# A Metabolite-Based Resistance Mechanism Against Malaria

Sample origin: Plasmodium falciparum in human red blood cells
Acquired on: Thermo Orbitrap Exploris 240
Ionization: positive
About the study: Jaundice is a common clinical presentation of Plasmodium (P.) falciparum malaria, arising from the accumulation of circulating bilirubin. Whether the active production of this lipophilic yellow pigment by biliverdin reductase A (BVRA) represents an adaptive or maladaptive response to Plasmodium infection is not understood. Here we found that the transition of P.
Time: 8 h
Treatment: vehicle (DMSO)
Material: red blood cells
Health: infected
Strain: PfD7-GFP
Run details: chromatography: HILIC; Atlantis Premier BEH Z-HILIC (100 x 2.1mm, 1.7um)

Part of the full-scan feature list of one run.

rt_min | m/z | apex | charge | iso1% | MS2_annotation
2.06 | 79.0210 | 7.5e6 | - | - |
2.06 | 60.0442 | 1.0e6 | - | - |
2.06 | 302.1834 | 8.8e5 | 1 | 13 |
2.09 | 302.1956 | 1.4e8 | 1 | 16 | C15H28NO5+
2.09 | 79.0209 | 6.8e6 | - | - |
2.09 | 303.1939 | 7.0e5 | - | - |
2.12 | 168.0652 | 9.0e5 | - | - | C8H10NO3+
2.14 | 328.1920 | 8.4e5 | 1 | 15 |
2.23 | 68.4644 | 7.9e5 | - | - |
2.26 | 79.0210 | 4.6e6 | - | - |
2.26 | 170.0809 | 3.4e6 | 1 | 9 | C8H11NO3 [M+H]+
2.32 | 79.0210 | 4.0e6 | - | - |
2.32 | 202.1798 | 1.7e6 | - | - | 4-Hydroxy-1-(2-hydroxyethyl)-2,2,6,6-tetramethylpiperidine, C11H23NO2 [M+H]+
2.32 | 74.0963 | 1.5e6 | - | - |
2.32 | 60.0442 | 8.8e5 | - | - |
2.32 | 158.1536 | 7.2e5 | - | - |
2.32 | 221.1694 | 7.2e5 | 2 | 28 |
2.32 | 136.0615 | 6.9e5 | 1 | 5 | C5H6N5+
2.36 | 232.1539 | 1.2e6 | 1 | 13 | CAR 4:0, C11H21NO4 [M+H]+
2.39 | 243.6842 | 6.5e5 | - | - |
2.43 | 74.0963 | 1.8e6 | 1 | 5 |
2.43 | 221.1694 | 8.8e5 | - | - |
2.45 | 137.0455 | 3.1e6 | - | - |
2.45 | 60.0442 | 8.8e5 | - | - |
2.45 | 585.3734 | 7.5e5 | 1 | 33 |
2.45 | 243.6842 | 6.7e5 | - | - |
2.46 | 118.1224 | 1.3e6 | - | - | N,N-Diethylethanolamine, C6H15NO [M+H]+
2.46 | 293.1905 | 6.9e5 | 2 | 31 |
2.49 | 137.0455 | 1.3e7 | - | - |
2.51 | 243.6842 | 6.7e5 | - | - |
2.52 | 246.2060 | 4.4e6 | 1 | 16 | C13H28NO3+
2.54 | 118.1224 | 2.0e6 | - | - | N,N-Diethylethanolamine, C6H15NO [M+H]+
2.56 | 315.2034 | 6.8e5 | - | - |
2.59 | 175.0013 | 2.2e6 | 1 | 6 |
2.60 | 85.0758 | 2.2e6 | - | - | C4H9N2+
2.60 | 60.0442 | 9.0e5 | - | - |
2.60 | 295.0657 | 8.0e5 | - | - |
2.62 | 118.1224 | 2.4e6 | 1 | 6 | N,N-Diethylethanolamine, C6H15NO [M+H]+
2.63 | 137.0455 | 3.4e7 | 1 | 6 |
2.63 | 159.0274 | 2.4e6 | - | - |
2.63 | 273.0839 | 1.9e6 | 1 | 10 |
2.63 | 752.2136 | 9.9e5 | 1 | 45 |
2.63 | 159.1570 | 6.2e5 | 1 | 4 |
2.68 | 355.0629 | 6.5e5 | - | - |
2.69 | 158.1537 | 5.9e6 | 1 | 10 |
2.69 | 118.1224 | 1.6e6 | - | - | N,N-Diethylethanolamine, C6H15NO [M+H]+
2.69 | 60.0442 | 9.6e5 | - | - |
2.71 | 134.1174 | 2.2e6 | 1 | 7 | C6H16NO2+
2.74 | 118.1224 | 1.0e6 | - | - | N,N-Diethylethanolamine, C6H15NO [M+H]+
2.74 | 243.6842 | 7.0e5 | - | - |
2.76 | 79.0210 | 2.3e6 | - | - |
2.83 | 243.6842 | 7.8e5 | - | - |
2.86 | 60.0443 | 9.4e5 | - | - |
2.88 | 61.0395 | 7.8e5 | - | - |
2.90 | 218.1383 | 6.6e5 | - | - |
2.96 | 202.1729 | 7.3e5 | - | - |
3.00 | 202.1798 | 1.3e8 | 1 | 12 | 4-Hydroxy-1-(2-hydroxyethyl)-2,2,6,6-tetramethylpiperidine, C11H23NO2 [M+H]+
3.03 | 202.1861 | 8.8e5 | 1 | 13 |
3.05 | 74.0963 | 1.2e6 | - | - |
3.08 | 202.1750 | 1.1e6 | - | - |
3.08 | 60.0442 | 1.1e6 | - | - |
3.08 | 246.1867 | 8.7e5 | 1 | 12 |
3.10 | 247.1437 | 7.7e6 | 1 | 15 | Hypaphorine, C14H18N2O2 [M+H]+
3.10 | 188.0703 | 8.2e5 | - | - |
3.11 | 202.1848 | 8.0e5 | - | - |
3.13 | 263.1386 | 1.6e6 | 1 | 15 | C14H19N2O3+
3.13 | 79.0210 | 1.6e6 | - | - |
3.22 | 218.1383 | 5.3e6 | 1 | 12 |
3.22 | 243.6842 | 8.1e5 | - | - |
3.25 | 79.0210 | 1.3e6 | - | - |
3.34 | 104.1067 | 9.6e5 | - | - | Choline, C5H14NO [M]+
3.41 | 104.1067 | 5.3e6 | - | - | Choline, C5H14NO [M]+
3.41 | 60.0443 | 8.5e5 | - | - |
3.42 | 74.0963 | 1.3e6 | - | - |
3.44 | 105.1100 | 1.1e6 | - | - |
3.48 | 243.6842 | 1.6e6 | - | - |
3.50 | 104.1068 | 4.0e7 | - | - | C5H14NO [M]+
3.53 | 60.0442 | 8.4e5 | - | - |
3.54 | 104.1067 | 5.9e7 | - | - | C5H14NO+
3.56 | 104.1068 | 7.1e7 | 1 | 6 | C5H14NO+
3.61 | 221.1694 | 2.8e6 | - | - |
3.61 | 243.6841 | 2.2e6 | - | - |
3.62 | 104.1067 | 9.0e7 | 1 | 5 | Choline, C5H14NO [M]+
3.62 | 60.0442 | 9.2e5 | - | - |
3.65 | 104.1093 | 6.3e5 | - | - |
3.68 | 104.1067 | 8.7e7 | 1 | 6 | Choline, C5H14NO [M]+
3.68 | 79.0210 | 1.1e6 | - | - |
3.74 | 104.1067 | 8.4e7 | 1 | 5 | Choline, C5H14NO [M]+
3.78 | 104.1090 | 7.9e5 | - | - |
3.84 | 60.0442 | 9.3e5 | - | - |
3.84 | 79.0210 | 9.1e5 | - | - |
3.84 | 521.3341 | 8.3e5 | 1 | 28 |
3.85 | 105.1100 | 2.3e6 | - | - |
3.87 | 265.1955 | 1.3e6 | 1 | 6 |
3.88 | 79.0210 | 8.6e5 | - | - |
3.91 | 221.1694 | 9.7e6 | 2 | 28 |
3.91 | 74.0963 | 1.3e6 | - | - |
3.93 | 199.1563 | 7.8e5 | 2 | 28 |
3.93 | 265.1859 | 7.4e5 | 1 | 7 |
3.95 | 441.3315 | 1.7e6 | 1 | 25 | C24H45N2O5+
3.96 | 243.6841 | 8.2e6 | 1 | 2 |
3.96 | 485.3576 | 6.4e6 | 1 | 28 | C26H49N2O6+
4.02 | 243.1825 | 2.9e7 | 1 | 4 |
4.04 | 160.1329 | 1.4e7 | 1 | 9 | C8H18NO2+
4.12 | 60.0442 | 8.8e5 | - | - |
4.35 | 60.0442 | 7.1e5 | - | - |
4.52 | 74.0963 | 9.5e5 | - | - |
4.61 | 120.0805 | 9.6e5 | - | - | C8H10N+
4.67 | 120.0805 | 1.8e6 | - | - | C8H10N+
4.68 | 132.1017 | 3.0e6 | - | - |
4.73 | 172.1060 | 6.2e6 | - | - |
4.76 | 120.0805 | 3.4e6 | - | - | C8H10N+
4.81 | 86.0962 | 1.8e6 | - | - | C5H12N+
4.87 | 152.0564 | 9.2e5 | - | - | guanine, C5H5N5O [M+H]+
4.87 | 781.2540 | 8.4e5 | 1 | 47 |
4.88 | 166.0859 | 3.4e7 | 1 | 0 | C9H12NO2+
4.88 | 172.1060 | 1.0e7 | 1 | 3 |
4.88 | 120.0805 | 4.6e6 | - | - | C8H10N+
4.88 | 167.0893 | 3.6e6 | 1 | 4 |
4.88 | 190.0122 | 1.4e6 | 1 | 6 |
4.88 | 126.1007 | 1.0e6 | 1 | 3 |
4.91 | 132.1016 | 2.9e7 | 1 | 0 |
4.91 | 86.0962 | 3.6e6 | - | - | C5H12N+
4.91 | 224.1277 | 2.9e6 | - | - | C12H18NO3+
4.94 | 126.1007 | 9.7e5 | - | - |
5.01 | 132.1016 | 4.7e7 | - | - |
5.01 | 204.1226 | 3.7e7 | 1 | 10 | Acetylcarnitine, C9H17NO4 [M+H]+
5.01 | 86.0962 | 6.0e6 | 1 | 4 | C5H12N+
5.07 | 139.1187 | 4.9e6 | 1 | 1 |
5.10 | 86.0961 | 7.6e6 | - | - | C5H12N+
5.11 | 132.1016 | 6.2e7 | 1 | 7 |
5.11 | 747.2695 | 1.2e6 | - | - |
5.13 | 139.1187 | 5.5e6 | 1 | 0 |
5.16 | 133.1049 | 3.8e6 | 1 | 3 |
5.18 | 262.1644 | 3.7e6 | - | - | CAR 5:0;O, C12H23NO5 [M+H]+
5.19 | 86.0962 | 7.6e6 | - | - | C5H12N+
5.24 | 86.0962 | 7.0e6 | - | - | C5H12N+
5.30 | 144.1016 | 2.2e6 | - | - |
5.30 | 74.0962 | 7.5e5 | - | - |
5.39 | 292.1321 | 9.6e5 | 1 | 12 |
5.41 | 133.1050 | 1.3e6 | - | - |
5.42 | 86.0962 | 3.1e6 | - | - | C5H12N+
5.45 | 74.0963 | 6.6e5 | - | - |
5.47 | 132.1017 | 2.5e7 | - | - |
5.52 | 86.0962 | 4.5e6 | - | - | C5H12N+
5.55 | 86.0963 | 4.5e6 | - | - | C5H12N+
5.59 | 92.1100 | 6.4e5 | - | - |
5.61 | 132.1017 | 3.6e7 | 1 | 7 | C6H14NO2+
5.61 | 221.0917 | 5.2e6 | 1 | 12 |
5.61 | 139.1189 | 4.8e6 | - | - |
5.61 | 202.1547 | 1.0e6 | - | - | C9H20N3O2+
5.62 | 86.0962 | 5.3e6 | 1 | 6 | C5H12N+
5.65 | 287.1961 | 8.3e5 | 1 | 15 |
5.67 | 176.1278 | 7.1e5 | - | - | C8H18NO3+
5.69 | 265.1113 | 9.9e6 | 1 | 13 | Thiamine, C12H17N4OS [M]+
5.69 | 118.0860 | 7.7e5 | - | - |
5.70 | 144.1016 | 5.7e7 | 1 | 8 |
5.70 | 182.0574 | 8.3e5 | 1 | 8 |
5.75 | 118.0860 | 2.8e6 | 1 | 4 |
5.76 | 144.1017 | 3.5e7 | - | - |
5.81 | 176.1278 | 1.1e6 | 1 | 9 | C8H18NO3+
5.87 | 188.0702 | 2.4e6 | 1 | 12 |
5.89 | 205.0968 | 4.2e6 | 1 | 14 | Tryptophan, C11H12N2O2 [M+H]+
5.90 | 354.1168 | 4.0e6 | - | - |
5.98 | 118.0860 | 6.7e7 | 1 | 5 |
5.98 | 176.1390 | 1.5e6 | 1 | 9 | C7H18N3O2+
5.98 | 230.1576 | 7.1e5 | 1 | 6 |
6.02 | 229.1542 | 6.1e6 | - | - | C11H21N2O3+
6.04 | 118.0860 | 7.7e7 | 1 | 5 |
6.04 | 316.1609 | 5.7e6 | 1 | 13 |
6.04 | 338.1429 | 1.3e6 | 1 | 13 | C12H21N5NaO5+
6.06 | 235.1648 | 1.9e6 | 1 | 11 |
6.07 | 162.1234 | 8.1e5 | 1 | 7 | C6H16N3O2+
6.13 | 118.0860 | 5.6e7 | 1 | 6 |
6.13 | 74.0963 | 1.5e6 | - | - |
6.16 | 177.1342 | 9.5e5 | 1 | 6 |
6.18 | 179.0044 | 6.3e5 | - | - |
6.19 | 188.1278 | 4.5e6 | 1 | 10 | C9H18NO3+
6.21 | 74.0963 | 1.7e6 | - | - |
6.24 | 74.0963 | 1.7e6 | - | - |
6.27 | 150.0580 | 3.0e6 | 1 | 6 | Methionine, C5H11NO2S [M+H]+
6.27 | 156.0718 | 1.7e6 | - | - |
6.27 | 248.1488 | 9.4e5 | 1 | 11 | CAR 4:0;O, C11H21NO5 [M+H]+
6.30 | 176.1278 | 2.6e6 | 1 | 8 | C8H18NO3+
6.35 | 146.1173 | 1.2e7 | - | - | C7H16NO2+
6.35 | 138.0547 | 6.3e5 | 1 | 8 | C7H8NO2+
6.38 | 494.8108 | 6.7e5 | 1 | 13 |
6.42 | 146.1173 | 2.3e7 | 1 | 8 | C7H16NO2+
6.44 | 74.0963 | 3.1e6 | - | - |
6.49 | 111.0914 | 8.7e5 | - | - | C6H11N2+
6.53 | 494.8109 | 1.7e6 | 1 | 13 |
6.55 | 111.0914 | 9.1e5 | - | - | C6H11N2+
6.61 | 74.0963 | 3.3e6 | - | - |
6.63 | 146.0922 | 9.6e5 | 1 | 6 | C5H12N3O2+
6.64 | 74.0963 | 3.7e6 | - | - |
6.64 | 111.0914 | 9.6e5 | - | - | C6H11N2+
6.70 | 118.0860 | 1.9e6 | - | - |
6.72 | 241.1543 | 1.0e7 | 1 | 13 | C12H21N2O3+
6.72 | 229.1543 | 2.5e6 | - | - |
6.73 | 176.1278 | 8.8e6 | 1 | 8 | C8H18NO3+
6.73 | 72.0806 | 6.2e5 | - | - |
6.76 | 132.1016 | 6.8e5 | - | - |
6.78 | 118.0860 | 7.1e6 | - | - | C5H12NO2+
6.78 | 130.0860 | 5.6e6 | - | - |
6.78 | 123.1028 | 1.1e6 | - | - |
6.84 | 202.0529 | 6.6e5 | 1 | 9 | C8H12NO3S+
6.86 | 72.0806 | 3.1e6 | 1 | 5 |
6.86 | 123.1028 | 2.4e6 | - | - |
6.90 | 118.0860 | 1.8e7 | 1 | 0 |
6.92 | 130.0860 | 1.7e7 | 1 | 6 |
6.92 | 72.0806 | 3.7e6 | 1 | 4 |
6.92 | 119.0893 | 1.0e6 | 1 | 3 |
6.96 | 116.0704 | 1.9e6 | - | - |
6.98 | 160.0965 | 9.1e6 | 1 | 8 |
6.98 | 174.1122 | 1.2e6 | - | - |
6.99 | 74.0963 | 4.0e6 | - | - |
6.99 | 121.0871 | 8.6e5 | - | - |
7.03 | 203.1387 | 1.8e7 | 1 | 0 |
7.03 | 74.0963 | 4.5e6 | - | - |
7.03 | 204.1420 | 1.8e6 | 1 | 4 |
7.06 | 70.0650 | 1.6e6 | - | - |
7.07 | 116.0703 | 2.7e7 | 1 | 9 |
7.07 | 121.0871 | 4.3e6 | - | - |
7.10 | 116.0704 | 3.6e7 | 1 | 6 |
7.10 | 121.0871 | 6.9e6 | - | - |
7.10 | 174.1121 | 3.3e6 | 1 | 8 | C8H16NO3+
7.13 | 116.0704 | 4.5e7 | 1 | 0 |
7.13 | 70.0650 | 2.7e6 | 1 | 4 |
7.15 | 117.0737 | 2.4e6 | 1 | 2 |
7.18 | 116.0704 | 4.0e7 | 1 | 0 |
7.18 | 121.0871 | 6.9e6 | - | - |
7.24 | 111.0914 | 1.0e6 | 1 | 8 | C6H11N2+
7.26 | 74.0962 | 5.8e6 | - | - |
7.29 | 111.0914 | 1.0e6 | - | - | C6H11N2+
7.30 | 74.0963 | 5.9e6 | 1 | 5 |
7.32 | 494.8108 | 7.8e5 | 1 | 11 |
7.35 | 162.1122 | 9.4e6 | 1 | 0 |
7.35 | 74.0963 | 6.1e6 | 1 | 4 |
7.35 | 84.9110 | 9.7e5 | - | - |
7.35 | 163.1155 | 7.9e5 | 1 | 10 |
7.40 | 84.9110 | 1.3e6 | - | - |
7.46 | 229.1542 | 7.9e6 | 1 | 27 |
7.47 | 74.0963 | 5.4e6 | 1 | 5 |
7.49 | 229.1543 | 1.8e7 | 1 | 12 |
7.51 | 162.1122 | 1.7e7 | 1 | 8 | C7H16NO3+
7.51 | 74.0963 | 6.4e6 | 1 | 4 |
7.51 | 200.0680 | 3.0e6 | 1 | 7 |
7.51 | 122.9243 | 2.3e6 | - | - |
7.51 | 267.1101 | 9.5e5 | 1 | 12 |
7.55 | 182.0808 | 1.4e6 | 1 | 9 | C9H12NO3+
7.64 | 262.1280 | 1.4e6 | 1 | 13 | CAR 4:1;O2, C11H19NO6 [M+H]+
7.64 | 182.0808 | 7.8e5 | - | - | C9H12NO3+
7.69 | 79.9895 | 1.9e6 | 1 | 2 |
7.71 | 122.9242 | 2.6e7 | 1 | 1 |
7.71 | 206.8854 | 1.7e7 | 1 | 2 |
7.71 | 104.0703 | 2.2e6 | 1 | 5 | gamma-Aminobutyric acid, C4H9NO2 [M+H]+
7.71 | 794.6135 | 8.7e5 | 1 | 20 |
7.72 | 290.8467 | 3.5e7 | 1 | 3 |
7.72 | 458.7691 | 8.6e6 | 1 | 6 |
7.72 | 542.7302 | 6.2e6 | 1 | 7 |
7.72 | 374.8078 | 5.3e6 | 1 | 5 |
7.72 | 626.6912 | 3.0e6 | 1 | 8 |
7.72 | 104.0703 | 2.2e6 | 1 | 5 | gamma-Aminobutyric acid, C4H9NO2 [M+H]+
7.72 | 710.6524 | 1.9e6 | 1 | 8 |
7.72 | 546.7260 | 6.2e5 | 1 | 9 |
7.74 | 294.8428 | 1.1e6 | - | - |
7.75 | 289.2481 | 1.0e6 | 1 | 11 |
7.77 | 131.1176 | 3.8e6 | 1 | 3 | 1-Piperazineethanol, C6H14N2O [M+H]+
7.77 | 79.9895 | 1.6e6 | - | - |
7.78 | 74.0962 | 1.9e6 | - | - |
7.83 | 111.0914 | 8.6e5 | - | - |
7.85 | 74.0962 | 5.1e6 | - | - |
7.85 | 203.2226 | 1.6e6 | 1 | 10 | Spermine, C10H26N4 [M+H]+
7.85 | 176.1278 | 1.6e6 | - | - | C8H18NO3+
7.88 | 74.0963 | 5.3e6 | - | - |
7.89 | 74.0963 | 5.6e6 | - | - |
7.89 | 162.1122 | 1.2e6 | 1 | 9 | C7H16NO3+
7.94 | 74.0963 | 6.3e6 | - | - |
7.94 | 111.0914 | 9.9e5 | - | - | C6H11N2+
7.97 | 229.1542 | 8.7e5 | 1 | 12 | C11H21N2O3+
7.99 | 74.0963 | 6.6e6 | 1 | 0 |
8.02 | 111.0914 | 9.3e5 | - | - | C6H11N2+
8.03 | 192.1227 | 1.4e6 | 1 | 8 | C8H18NO4+
8.05 | 74.0963 | 6.4e6 | - | - |
8.09 | 74.0963 | 7.1e6 | - | - |
8.13 | 241.1543 | 6.8e5 | - | - | C12H21N2O3+
8.20 | 74.0962 | 7.3e6 | - | - |
8.28 | 74.0963 | 7.8e6 | 1 | 0 |
8.28 | 176.1278 | 3.4e6 | 1 | 9 | C8H18NO3+
8.31 | 74.0963 | 7.2e6 | - | - |
8.36 | 713.0655 | 1.6e6 | 1 | 8 |
8.36 | 711.0684 | 1.4e6 | 1 | 8 |
8.36 | 709.0714 | 7.3e5 | 1 | 8 |
8.36 | 717.0595 | 6.8e5 | 1 | 5 |
8.39 | 64.0156 | 9.7e5 | - | - |
8.43 | 64.0156 | 5.8e6 | - | - |
8.43 | 90.9764 | 2.1e6 | - | - |
8.43 | 111.0914 | 9.3e5 | - | - | C6H11N2+
8.45 | 314.7788 | 1.3e6 | - | - |
8.45 | 196.8647 | 9.4e5 | - | - |
8.45 | 198.8618 | 9.1e5 | - | - |
8.45 | 430.6958 | 8.1e5 | - | - |
8.45 | 312.7818 | 8.0e5 | - | - |
8.45 | 316.7758 | 7.8e5 | - | - |
8.45 | 324.8076 | 7.4e5 | - | - |
8.45 | 432.6928 | 7.1e5 | - | - |
8.46 | 80.9476 | 1.2e7 | - | - |
8.46 | 206.8935 | 1.9e6 | - | - |
8.46 | 208.8906 | 1.3e6 | - | - |
8.46 | 332.8394 | 7.3e5 | - | - |
8.46 | 334.8365 | 7.1e5 | - | - |
8.46 | 392.7950 | 6.2e5 | - | - |
8.48 | 90.9764 | 2.1e7 | 1 | 0 |
8.48 | 64.0156 | 1.7e7 | 1 | 3 |
8.48 | 82.9447 | 4.0e6 | - | - |
8.48 | 410.8555 | 2.0e6 | 1 | 4 |
8.48 | 342.8681 | 1.8e6 | 1 | 4 |
8.48 | 400.8266 | 9.0e5 | - | - |
8.48 | 274.8809 | 8.7e5 | - | - |
8.48 | 402.8237 | 8.7e5 | - | - |
8.48 | 470.8110 | 7.4e5 | - | - |
8.48 | 468.8139 | 7.3e5 | - | - |
8.48 | 148.9350 | 7.0e5 | - | - |
8.48 | 538.7982 | 6.2e5 | - | - |
8.49 | 216.9223 | 1.6e7 | 1 | 3 |
8.49 | 352.8969 | 4.8e6 | 1 | 4 |
8.49 | 284.9096 | 2.5e6 | 1 | 4 |
8.49 | 478.8427 | 1.3e6 | 1 | 8 |
8.49 | 546.8300 | 1.2e6 | 1 | 6 |
8.49 | 614.8171 | 7.8e5 | 1 | 11 |
8.51 | 64.0156 | 1.6e7 | 1 | 3 |
8.51 | 158.9638 | 1.2e7 | 1 | 3 |
8.51 | 420.8843 | 4.1e6 | 1 | 6 |
8.51 | 488.8715 | 3.2e6 | 1 | 7 |
8.51 | 556.8587 | 2.0e6 | 1 | 10 |
8.51 | 624.8459 | 1.4e6 | 1 | 10 |
8.51 | 760.8204 | 6.7e5 | 1 | 15 |
8.53 | 226.9511 | 5.1e7 | 1 | 3 |
8.53 | 64.0156 | 1.5e7 | - | - |
8.53 | 362.9257 | 1.0e7 | 1 | 5 |
8.53 | 294.9384 | 8.1e6 | 1 | 5 |
8.53 | 430.9130 | 7.9e6 | 1 | 6 |
8.53 | 566.8875 | 3.0e6 | 1 | 9 |
8.53 | 692.8333 | 9.4e5 | 1 | 11 |
8.54 | 90.9764 | 2.4e7 | 1 | 0 |
8.54 | 498.9003 | 4.6e6 | 1 | 8 |
8.54 | 74.0963 | 2.6e6 | - | - |
8.54 | 634.8747 | 1.7e6 | 1 | 12 |
8.54 | 702.8620 | 1.1e6 | 1 | 11 |
8.56 | 64.0156 | 1.1e7 | - | - |
8.56 | 770.8492 | 6.7e5 | 1 | 13 |
8.57 | 74.0963 | 3.6e6 | - | - |
8.59 | 64.0156 | 8.7e6 | - | - |
8.60 | 203.2226 | 9.0e5 | 1 | 11 | Spermine, C10H26N4 [M+H]+
8.63 | 74.0963 | 7.9e6 | - | - |
8.66 | 74.0962 | 8.8e6 | - | - |
8.66 | 111.0914 | 1.1e6 | - | - | C6H11N2+
8.68 | 74.0963 | 8.5e6 | - | - |
8.73 | 74.0962 | 9.3e6 | - | - |
8.80 | 74.0963 | 9.4e6 | - | - |
8.82 | 132.0653 | 1.1e6 | - | - |
8.83 | 74.0962 | 9.1e6 | - | - |
8.83 | 132.0764 | 1.8e6 | - | - |
8.93 | 132.0657 | 2.2e6 | 1 | 5 |
8.93 | 262.1281 | 8.2e5 | 1 | 11 | CAR 4:1;O2, C11H19NO6 [M+H]+
8.99 | 111.0915 | 8.9e5 | - | - | C6H11N2+
9.00 | 132.0765 | 3.1e7 | 1 | 0 |
9.00 | 170.0323 | 1.7e6 | 1 | 5 |
9.00 | 90.0547 | 1.2e6 | - | - | C3H8NO2+
9.03 | 263.1458 | 3.2e6 | 1 | 9 | C8H19N6O4+
9.03 | 154.0584 | 2.3e6 | 1 | 5 |
9.03 | 133.0798 | 1.3e6 | 1 | 2 |
9.03 | 285.1277 | 8.9e5 | 1 | 11 |
9.05 | 90.0547 | 1.6e6 | 1 | 4 | C3H8NO2+
9.10 | 90.0547 | 1.5e6 | 1 | 4 | C3H8NO2+
9.10 | 111.0915 | 1.0e6 | - | - | C6H11N2+
9.17 | 111.0914 | 9.0e5 | - | - | C6H11N2+
9.19 | 74.0963 | 9.4e6 | - | - |
9.19 | 120.0653 | 1.1e6 | 1 | 5 | C4H10NO3+
9.30 | 111.0914 | 8.7e5 | - | - | C6H11N2+
9.31 | 74.0963 | 9.8e6 | - | - |
9.37 | 74.0963 | 1.0e7 | - | - |
9.42 | 74.0963 | 1.0e7 | - | - |
9.46 | 111.0914 | 9.1e5 | - | - | C6H11N2+
9.50 | 74.0963 | 1.0e7 | 1 | 5 |
9.50 | 279.6856 | 8.5e5 | 2 | 30 |
9.57 | 261.0874 | 1.5e7 | 1 | 9 | C8H18N2O4S [M+Na]+
9.57 | 277.0613 | 1.0e7 | 1 | 8 |
9.60 | 284.1632 | 4.9e6 | - | - |
9.60 | 535.1183 | 1.3e6 | - | - |
9.62 | 533.1231 | 3.3e6 | - | - |
9.62 | 737.7852 | 9.7e5 | 1 | 37 |
9.62 | 404.1510 | 7.8e5 | 1 | 23 |
9.63 | 737.2837 | 1.1e7 | 1 | 24 |
9.63 | 499.1856 | 9.9e6 | 1 | 16 | C16H36N4NaO8S2+
9.63 | 515.1594 | 5.1e6 | 1 | 17 | C16H36KN4O8S2+
9.63 | 753.2575 | 2.9e6 | 1 | 25 |
9.65 | 239.0992 | 4.2e6 | - | - |
9.65 | 845.3417 | 7.5e5 | 2 | 81 |
9.65 | 239.0883 | 6.9e5 | - | - |
